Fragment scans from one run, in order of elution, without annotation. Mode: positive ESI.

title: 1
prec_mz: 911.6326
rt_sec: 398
m/e	RelativeIntensity (%)
911.637	100
446.691	13
199.169	13
609.235	12
512.202	11
487.245	11
383.196	11
396.346	11
617.106	11
312.758	10
END

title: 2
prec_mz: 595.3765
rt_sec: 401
m/e	RelativeIntensity (%)
309.177	100
241.206	18
310.178	17
140.059	16
239.104	15
325.166	15
593.362	13
133.059	12
348.852	12
372.981	11
END

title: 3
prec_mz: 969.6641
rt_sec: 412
m/e	RelativeIntensity (%)
969.670	100
776.558	16
615.353	15
380.935	14
539.199	14
661.040	14
757.340	13
394.945	13
387.199	13
523.756	12
END

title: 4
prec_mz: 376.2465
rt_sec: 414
m/e	RelativeIntensity (%)
376.250	100
204.095	21
143.083	16
164.106	14
204.138	14
95.089	13
295.255	9
334.822	8
264.091	8
265.138	8
END

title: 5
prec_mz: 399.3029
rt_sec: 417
m/e	RelativeIntensity (%)
397.269	100
115.959	77
291.949	76
186.967	72
397.371	72
357.151	71
359.406	68
344.027	65
380.318	56
236.860	55
END

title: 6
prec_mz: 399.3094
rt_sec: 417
m/e	RelativeIntensity (%)
399.307	100
140.070	14
126.966	13
295.982	12
396.957	11
293.935	11
313.950	10
181.098	10
332.212	10
341.123	10
END

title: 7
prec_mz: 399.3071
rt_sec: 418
m/e	RelativeIntensity (%)
399.307	100
309.951	19
357.134	14
357.156	14
213.165	12
351.939	10
356.089	10
258.841	10
395.960	10
375.148	9
END

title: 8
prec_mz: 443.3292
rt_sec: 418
m/e	RelativeIntensity (%)
443.335	100
360.186	14
325.223	12
342.183	12
319.118	11
135.115	10
227.140	8
266.245	8
226.142	8
326.217	6
END

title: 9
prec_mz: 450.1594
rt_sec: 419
m/e	RelativeIntensity (%)
135.074	100
107.044	36
269.150	24
316.081	20
341.235	17
121.069	16
136.081	15
283.177	15
394.089	14
407.148	13
END

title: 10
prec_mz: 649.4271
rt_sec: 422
m/e	RelativeIntensity (%)
347.196	100
647.342	33
348.187	22
316.102	12
310.270	11
359.186	10
519.963	10
377.238	10
394.236	10
535.391	10
END

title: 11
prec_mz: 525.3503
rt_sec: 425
m/e	RelativeIntensity (%)
525.356	100
447.305	8
522.852	8
185.077	7
138.017	6
212.135	6
187.152	5
237.106	5
228.175	5
310.163	5
END

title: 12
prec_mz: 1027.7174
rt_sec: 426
m/e	RelativeIntensity (%)
1027.721	100
694.928	14
623.002	12
269.978	11
346.861	11
794.901	11
291.201	10
701.197	10
699.628	10
491.208	10
END

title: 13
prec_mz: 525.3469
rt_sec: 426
m/e	RelativeIntensity (%)
525.349	100
523.331	10
523.468	9
483.002	9
452.756	8
401.146	8
175.129	7
283.202	7
336.328	7
347.206	7
END

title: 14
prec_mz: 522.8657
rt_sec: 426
m/e	RelativeIntensity (%)
447.286	100
102.068	99
117.087	72
147.108	61
391.147	61
489.297	61
520.297	60
165.093	57
215.148	56
219.858	55
END

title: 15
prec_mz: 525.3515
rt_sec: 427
m/e	RelativeIntensity (%)
101.069	100
383.308	74
487.373	71
307.207	70
255.149	62
523.428	60
397.239	55
327.190	54
476.350	53
521.308	53
END

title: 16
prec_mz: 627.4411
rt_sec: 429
m/e	RelativeIntensity (%)
624.045	100
325.211	17
625.033	16
560.047	15
325.251	13
477.988	12
509.323	12
416.965	11
270.945	10
339.177	10
END

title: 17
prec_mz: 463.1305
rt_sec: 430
m/e	RelativeIntensity (%)
299.061	100
223.059	66
281.052	57
207.032	43
225.056	39
224.061	33
225.041	33
300.065	27
282.042	25
226.041	22
END

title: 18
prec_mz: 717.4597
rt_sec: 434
m/e	RelativeIntensity (%)
194.998	100
523.474	19
330.988	14
113.057	11
460.011	11
125.132	11
475.249	11
426.922	10
219.098	10
111.120	10
END

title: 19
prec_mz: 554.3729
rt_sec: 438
m/e	RelativeIntensity (%)
554.373	100
505.348	24
340.331	21
123.113	19
117.096	12
265.112	11
284.223	11
341.326	11
197.098	11
331.227	10
END

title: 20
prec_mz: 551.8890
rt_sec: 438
m/e	RelativeIntensity (%)
354.195	100
273.183	87
429.283	87
494.069	87
447.288	86
117.100	82
505.311	79
499.409	78
347.079	74
117.045	73
END

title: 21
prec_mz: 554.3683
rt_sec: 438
m/e	RelativeIntensity (%)
340.319	100
552.254	56
226.943	44
552.346	40
377.236	39
157.095	38
471.373	36
337.099	35
482.017	33
157.127	31
END

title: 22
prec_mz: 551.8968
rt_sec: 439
m/e	RelativeIntensity (%)
331.223	100
435.132	85
447.280	85
471.374	85
389.269	84
340.325	82
175.138	81
309.275	71
117.090	69
233.049	68
END

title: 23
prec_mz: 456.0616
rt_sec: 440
m/e	RelativeIntensity (%)
207.002	100
289.078	86
272.046	47
290.084	30
182.005	29
255.100	27
180.994	21
179.988	20
453.291	19
179.944	17
END

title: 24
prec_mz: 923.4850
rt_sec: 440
m/e	RelativeIntensity (%)
923.476	100
643.999	7
304.251	7
577.536	6
599.109	5
791.368	5
617.220	4
786.788	4
386.188	4
921.481	4
END

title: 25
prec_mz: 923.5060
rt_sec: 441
m/e	RelativeIntensity (%)
923.501	100
922.000	8
129.055	7
123.071	5
475.297	5
864.861	5
339.186	5
644.037	5
921.018	4
232.956	4
END

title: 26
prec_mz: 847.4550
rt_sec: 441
m/e	RelativeIntensity (%)
847.443	100
299.258	13
562.342	7
459.198	7
117.961	7
256.972	7
803.486	6
822.210	6
737.168	6
577.526	5
END

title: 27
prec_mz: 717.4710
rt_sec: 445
m/e	RelativeIntensity (%)
194.995	100
523.477	26
311.294	13
717.468	12
524.480	11
109.104	10
162.063	10
318.661	9
321.255	9
184.065	9
END

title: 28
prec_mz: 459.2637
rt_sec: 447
m/e	RelativeIntensity (%)
266.107	100
105.066	91
313.121	85
192.151	79
341.171	79
207.117	73
295.158	72
168.065	71
343.228	69
335.147	68
END

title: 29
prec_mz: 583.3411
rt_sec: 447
m/e	RelativeIntensity (%)
557.986	100
389.251	80
117.071	59
498.728	58
333.204	54
337.208	51
457.334	50
192.990	47
233.167	42
467.252	42
END

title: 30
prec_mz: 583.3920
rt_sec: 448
m/e	RelativeIntensity (%)
447.277	100
580.267	100
467.284	96
557.977	94
398.685	83
581.262	73
117.071	72
460.135	70
334.924	66
447.233	64
END

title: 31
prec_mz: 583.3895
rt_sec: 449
m/e	RelativeIntensity (%)
389.254	100
558.032	77
475.972	52
313.198	52
538.281	51
251.089	49
215.121	47
525.171	47
348.245	47
523.314	46
END

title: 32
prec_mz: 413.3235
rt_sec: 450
m/e	RelativeIntensity (%)
413.318	100
172.057	39
102.056	13
121.132	12
109.101	11
100.042	10
345.213	7
301.149	7
163.072	7
214.176	6
END

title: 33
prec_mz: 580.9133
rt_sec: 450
m/e	RelativeIntensity (%)
333.310	100
351.019	66
119.088	62
361.092	60
291.217	59
407.310	59
577.440	59
475.956	54
276.995	54
309.234	54
END

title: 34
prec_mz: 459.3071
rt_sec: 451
m/e	RelativeIntensity (%)
174.138	100
288.088	66
457.306	65
311.226	58
457.345	51
137.010	50
336.105	50
398.107	50
322.320	49
454.784	48
END

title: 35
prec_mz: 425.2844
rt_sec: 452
m/e	RelativeIntensity (%)
425.283	100
155.073	22
383.310	17
179.071	16
344.103	15
271.141	15
287.077	15
312.217	15
181.114	13
369.288	13
END

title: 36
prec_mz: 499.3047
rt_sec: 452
m/e	RelativeIntensity (%)
499.305	100
165.087	15
236.127	12
118.085	7
373.791	6
147.120	6
181.023	5
253.184	5
255.216	5
323.159	5
END

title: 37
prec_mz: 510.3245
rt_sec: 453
m/e	RelativeIntensity (%)
239.142	100
191.144	46
295.210	30
265.163	28
192.148	24
281.153	23
98.079	21
269.154	17
181.087	17
198.087	17
END

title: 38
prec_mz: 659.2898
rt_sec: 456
m/e	RelativeIntensity (%)
659.292	100
391.165	9
583.246	6
639.296	6
581.242	6
585.048	6
598.431	5
336.984	4
415.163	4
656.945	4
END

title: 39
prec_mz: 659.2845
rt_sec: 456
m/e	RelativeIntensity (%)
133.089	100
418.312	90
527.193	86
425.084	77
639.328	74
136.060	72
211.041	68
569.334	68
127.063	64
583.274	63
END

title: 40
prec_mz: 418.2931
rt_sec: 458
m/e	RelativeIntensity (%)
306.167	100
364.073	93
169.102	63
105.065	60
253.152	53
342.102	46
185.042	44
147.113	42
286.026	40
207.031	38
END

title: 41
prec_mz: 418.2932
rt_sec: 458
m/e	RelativeIntensity (%)
197.099	100
260.012	74
306.141	64
111.042	58
253.186	55
197.882	54
96.087	52
160.133	46
306.177	43
228.909	39
END

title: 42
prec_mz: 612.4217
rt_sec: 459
m/e	RelativeIntensity (%)
612.414	100
175.161	65
563.455	60
117.087	59
211.030	57
438.229	53
558.111	50
248.856	50
175.121	47
228.126	44
END

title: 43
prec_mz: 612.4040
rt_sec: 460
m/e	RelativeIntensity (%)
558.018	100
609.453	95
175.140	90
145.117	89
133.100	80
177.138	80
389.233	64
320.900	63
505.350	60
554.733	58
END

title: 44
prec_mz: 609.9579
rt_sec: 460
m/e	RelativeIntensity (%)
175.142	100
608.376	99
389.253	92
512.268	78
117.089	60
331.217	51
389.281	51
416.509	51
251.095	50
447.309	45
END

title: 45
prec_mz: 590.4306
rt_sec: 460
m/e	RelativeIntensity (%)
175.134	100
233.177	63
530.360	53
418.227	42
176.148	38
530.396	36
190.167	36
244.136	33
135.075	32
189.131	32
END

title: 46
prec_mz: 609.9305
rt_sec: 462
m/e	RelativeIntensity (%)
505.346	100
607.380	90
331.212	89
233.169	88
157.096	85
291.215	83
186.118	81
117.088	79
564.394	73
563.378	67
END

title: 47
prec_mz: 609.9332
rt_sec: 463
m/e	RelativeIntensity (%)
607.367	100
448.306	85
389.244	75
447.286	62
371.231	53
157.100	50
506.339	46
291.215	46
209.086	44
216.121	44
END

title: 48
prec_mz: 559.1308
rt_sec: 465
m/e	RelativeIntensity (%)
559.127	100
357.062	26
240.144	14
287.004	12
168.010	11
205.098	11
239.127	11
299.058	10
241.151	10
225.061	9
END

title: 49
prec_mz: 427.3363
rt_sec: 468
m/e	RelativeIntensity (%)
427.339	100
184.884	13
346.274	9
222.112	8
96.929	8
252.137	7
311.284	7
196.868	7
358.181	6
191.143	6
END

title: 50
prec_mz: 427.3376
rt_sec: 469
m/e	RelativeIntensity (%)
427.339	100
168.016	15
295.213	12
341.225	10
301.207	9
368.337	5
END

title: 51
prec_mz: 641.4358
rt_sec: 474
m/e	RelativeIntensity (%)
641.436	100
563.361	7
175.128	6
333.285	6
283.238	5
239.036	5
236.055	5
447.299	5
337.098	4
368.237	4
END

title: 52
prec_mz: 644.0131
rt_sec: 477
m/e	RelativeIntensity (%)
641.440	100
641.937	67
171.011	36
642.452	34
124.100	25
115.084	25
315.217	23
223.046	21
309.061	18
295.103	17
END

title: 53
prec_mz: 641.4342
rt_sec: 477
m/e	RelativeIntensity (%)
639.409	100
125.044	96
117.091	94
176.107	90
171.007	78
323.145	76
133.089	75
371.298	71
293.023	69
162.061	67
END

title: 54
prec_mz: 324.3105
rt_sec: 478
m/e	RelativeIntensity (%)
242.259	100
324.311	32
243.262	26
97.107	18
199.962	11
244.258	11
243.223	10
244.234	10
154.122	10
102.111	7
END

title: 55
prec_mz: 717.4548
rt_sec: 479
m/e	RelativeIntensity (%)
195.006	100
523.490	31
717.458	29
194.973	29
420.266	21
113.134	21
271.103	21
575.465	21
177.132	20
97.104	19
END

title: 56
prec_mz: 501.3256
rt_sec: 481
m/e	RelativeIntensity (%)
204.092	100
154.007	78
295.152	72
332.270	66
185.085	65
247.073	64
457.293	58
221.067	55
434.995	41
135.071	38
END

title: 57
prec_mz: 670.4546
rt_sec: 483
m/e	RelativeIntensity (%)
670.449	100
622.044	16
351.292	9
575.421	6
176.145	6
159.067	6
309.109	6
385.233	6
289.214	5
302.209	5
END

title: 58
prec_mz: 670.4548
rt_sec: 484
m/e	RelativeIntensity (%)
670.454	100
622.044	9
667.556	7
623.033	7
600.511	6
563.374	5
505.282	5
447.282	5
506.335	5
244.174	4
END

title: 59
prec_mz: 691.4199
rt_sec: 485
m/e	RelativeIntensity (%)
691.413	100
155.007	5
280.120	5
162.914	5
524.489	5
469.013	4
505.296	4
523.481	4
177.084	4
491.299	4
END

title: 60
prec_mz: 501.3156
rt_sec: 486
m/e	RelativeIntensity (%)
250.122	100
499.394	95
279.135	88
499.261	88
191.129	85
374.770	85
137.124	79
173.086	78
188.107	72
213.101	63
END

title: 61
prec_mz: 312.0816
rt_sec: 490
m/e	RelativeIntensity (%)
167.980	100
310.310	36
268.282	19
199.971	16
166.983	14
228.225	14
165.962	13
228.165	12
165.977	12
142.122	11
END

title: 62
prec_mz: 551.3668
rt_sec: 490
m/e	RelativeIntensity (%)
185.075	100
167.069	61
139.069	39
439.218	38
379.202	32
491.328	24
95.086	19
221.039	19
183.062	17
306.159	16
END

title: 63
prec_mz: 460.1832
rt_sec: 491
m/e	RelativeIntensity (%)
237.120	100
189.121	54
404.102	34
406.098	22
180.092	20
238.127	16
179.077	12
194.097	11
237.154	11
184.883	11
END

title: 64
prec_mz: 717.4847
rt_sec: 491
m/e	RelativeIntensity (%)
194.996	100
575.479	20
240.114	11
222.218	11
258.129	11
334.105	11
237.089	11
658.395	10
551.325	10
548.158	10
END

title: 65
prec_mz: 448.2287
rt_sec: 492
m/e	RelativeIntensity (%)
167.994	100
168.996	24
175.153	13
245.230	9
184.902	8
369.214	8
179.141	7
354.969	7
156.100	6
195.175	6
END

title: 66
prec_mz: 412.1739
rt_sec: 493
m/e	RelativeIntensity (%)
189.118	100
356.093	50
356.162	17
190.127	13
172.107	12
356.033	8
300.045	7
357.159	7
231.191	7
358.158	7
END

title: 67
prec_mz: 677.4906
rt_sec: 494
m/e	RelativeIntensity (%)
117.088	100
675.449	60
233.171	34
218.151	25
175.124	20
548.408	20
210.194	20
563.337	20
661.474	19
231.156	18
END

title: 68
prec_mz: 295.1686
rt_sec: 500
m/e	RelativeIntensity (%)
134.069	100
133.062	95
165.037	94
135.077	84
105.069	79
179.052	42
103.051	30
135.021	24
163.097	21
235.875	19
END

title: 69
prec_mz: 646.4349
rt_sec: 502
m/e	RelativeIntensity (%)
646.439	100
586.403	45
280.140	32
474.290	25
526.378	22
234.151	20
216.136	16
475.291	15
587.425	15
244.128	14
END

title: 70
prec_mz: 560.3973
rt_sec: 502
m/e	RelativeIntensity (%)
560.396	100
500.374	49
254.141	31
388.237	25
558.385	23
197.084	22
236.122	19
448.256	18
305.176	17
558.346	16
END

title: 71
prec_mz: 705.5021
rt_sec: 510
m/e	RelativeIntensity (%)
705.501	100
579.365	59
579.342	54
453.214	54
327.076	37
454.218	32
352.348	27
111.109	20
157.123	18
108.074	16
END

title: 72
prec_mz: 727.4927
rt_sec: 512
m/e	RelativeIntensity (%)
727.492	100
343.213	10
282.808	9
337.099	9
315.210	8
339.239	8
227.199	8
198.855	8
563.473	8
337.214	7
END

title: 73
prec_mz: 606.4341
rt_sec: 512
m/e	RelativeIntensity (%)
322.157	100
276.153	96
295.197	65
258.141	61
336.176	46
217.143	39
235.124	38
336.156	32
187.144	32
337.217	26
END

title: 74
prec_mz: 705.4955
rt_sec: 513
m/e	RelativeIntensity (%)
705.503	100
579.361	55
327.083	44
454.231	37
453.223	35
462.288	19
580.388	18
353.376	17
179.009	16
220.118	13
END

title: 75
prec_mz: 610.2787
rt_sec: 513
m/e	RelativeIntensity (%)
295.194	100
296.207	20
217.153	14
189.124	11
258.148	10
554.187	10
323.168	8
324.205	7
281.152	7
443.276	7
END

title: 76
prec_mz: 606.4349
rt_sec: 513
m/e	RelativeIntensity (%)
258.144	100
276.145	71
295.198	65
276.160	64
336.167	54
434.279	48
322.155	42
235.126	41
295.246	27
276.193	25
END

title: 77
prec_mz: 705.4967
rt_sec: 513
m/e	RelativeIntensity (%)
579.342	100
327.073	58
453.207	48
705.493	40
352.344	28
580.356	21
377.177	20
454.223	19
453.100	16
299.044	16
END

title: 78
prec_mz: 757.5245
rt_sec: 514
m/e	RelativeIntensity (%)
757.532	100
348.123	9
185.078	9
117.091	9
387.207	8
250.950	8
118.089	7
430.985	7
562.278	7
570.361	7
END

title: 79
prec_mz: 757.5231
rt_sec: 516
m/e	RelativeIntensity (%)
757.526	100
191.139	11
389.237	9
197.107	9
719.541	9
390.279	8
453.270	8
589.185	8
754.562	8
147.063	8
END

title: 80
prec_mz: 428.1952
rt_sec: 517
m/e	RelativeIntensity (%)
191.148	100
316.088	89
149.098	65
260.015	61
372.153	55
167.996	37
317.102	22
373.143	18
192.144	18
135.082	15
END

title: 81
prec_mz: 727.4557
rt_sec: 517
m/e	RelativeIntensity (%)
111.117	100
203.131	93
191.960	92
278.147	92
281.089	83
509.342	83
581.411	83
293.938	80
664.460	80
611.375	76
END

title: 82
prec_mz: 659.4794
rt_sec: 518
m/e	RelativeIntensity (%)
577.443	100
239.087	66
353.190	63
221.082	61
547.328	59
599.423	52
223.133	50
487.296	50
333.147	49
417.261	47
END

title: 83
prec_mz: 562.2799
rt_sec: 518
m/e	RelativeIntensity (%)
247.209	100
248.212	22
562.285	20
356.115	12
189.131	9
233.154	8
395.298	8
191.145	4
247.254	4
396.300	3
END

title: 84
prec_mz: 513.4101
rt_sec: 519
m/e	RelativeIntensity (%)
513.415	100
189.128	9
356.118	9
292.190	9
500.398	8
415.339	8
401.067	8
444.120	8
285.818	7
309.176	7
END

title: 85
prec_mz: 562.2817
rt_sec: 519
m/e	RelativeIntensity (%)
247.206	100
248.210	18
248.184	16
356.103	11
191.144	7
189.137	7
506.190	6
189.112	6
231.175	6
248.144	6
END

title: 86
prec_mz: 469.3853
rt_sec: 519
m/e	RelativeIntensity (%)
240.228	100
136.106	92
301.141	82
317.274	57
133.018	56
225.061	56
241.247	56
413.235	55
412.194	48
328.286	46
END

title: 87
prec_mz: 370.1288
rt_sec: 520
m/e	RelativeIntensity (%)
199.963	100
166.983	37
165.979	31
167.991	13
166.009	11
165.948	11
201.956	11
281.054	10
160.126	8
168.994	7
END

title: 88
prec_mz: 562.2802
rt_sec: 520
m/e	RelativeIntensity (%)
247.210	100
248.218	47
506.216	31
191.146	21
356.125	19
396.299	17
562.287	17
560.388	16
395.293	15
233.179	14
END

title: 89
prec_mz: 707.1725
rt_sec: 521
m/e	RelativeIntensity (%)
579.341	100
705.485	79
453.220	62
453.253	61
357.061	57
579.402	55
705.529	44
356.054	40
207.030	38
355.099	31
END

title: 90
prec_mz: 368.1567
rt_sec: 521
m/e	RelativeIntensity (%)
199.961	100
166.980	27
165.984	21
201.963	11
200.980	8
198.169	4
284.299	4
366.361	4
200.961	4
149.126	3
END

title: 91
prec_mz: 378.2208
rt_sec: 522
m/e	RelativeIntensity (%)
363.209	100
320.165	77
321.150	44
365.202	36
307.145	29
292.133	28
265.191	26
248.169	24
237.174	22
206.111	22
END

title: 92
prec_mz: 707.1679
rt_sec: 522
m/e	RelativeIntensity (%)
707.176	100
705.499	43
579.364	38
327.081	20
453.223	19
355.077	18
357.074	16
227.043	13
226.047	12
563.509	11
END

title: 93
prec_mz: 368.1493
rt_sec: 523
m/e	RelativeIntensity (%)
199.960	100
165.972	27
166.982	22
200.963	16
201.961	10
167.980	9
284.296	6
285.284	6
200.993	4
366.353	4
END

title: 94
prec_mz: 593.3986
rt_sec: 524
m/e	RelativeIntensity (%)
593.390	100
213.079	43
591.375	41
421.234	17
533.324	17
591.306	13
479.255	12
107.044	12
177.032	11
214.096	11
END

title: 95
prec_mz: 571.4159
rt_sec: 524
m/e	RelativeIntensity (%)
213.075	100
195.064	31
149.062	28
193.051	22
211.044	20
185.075	13
121.066	12
462.189	11
235.141	11
261.105	11
END

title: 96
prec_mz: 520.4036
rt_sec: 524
m/e	RelativeIntensity (%)
250.146	100
520.406	69
191.109	36
232.139	24
278.147	24
296.153	23
408.276	16
192.115	12
190.123	11
251.059	10
END

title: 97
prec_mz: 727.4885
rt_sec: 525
m/e	RelativeIntensity (%)
590.538	100
724.485	96
336.042	74
704.971	72
337.096	71
207.144	69
165.082	67
187.130	67
465.284	62
531.303	60
END

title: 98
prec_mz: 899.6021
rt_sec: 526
m/e	RelativeIntensity (%)
219.177	100
220.189	14
681.438	5
333.178	4
147.120	4
231.104	4
288.167	4
220.222	4
338.207	3
270.156	3
END

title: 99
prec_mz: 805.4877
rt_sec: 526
m/e	RelativeIntensity (%)
415.167	100
471.230	63
563.216	30
472.234	29
149.063	28
527.296	27
415.125	23
107.050	20
163.109	18
619.263	17
END

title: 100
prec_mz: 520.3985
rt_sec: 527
m/e	RelativeIntensity (%)
250.141	100
191.104	25
520.395	21
296.146	20
278.136	19
190.118	17
408.271	13
251.144	11
232.127	11
209.118	10
END

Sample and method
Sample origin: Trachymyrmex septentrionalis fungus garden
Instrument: maXis
Study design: Fungus garden extracts from Trachymyrmex septentrionalis ant colonies were profiled by LC-MS/MS to test an ion identity networking workflow. The design is observational across colonies, with methanol blanks and a standard mix.
Run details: method: reverse phase C18, ESI positive, maXis Q-TOF; material: fungus garden; latitude and longitude as deposited: 34.92 N, 79.35 W; extract: dichloromethane-methanol 2:1
Data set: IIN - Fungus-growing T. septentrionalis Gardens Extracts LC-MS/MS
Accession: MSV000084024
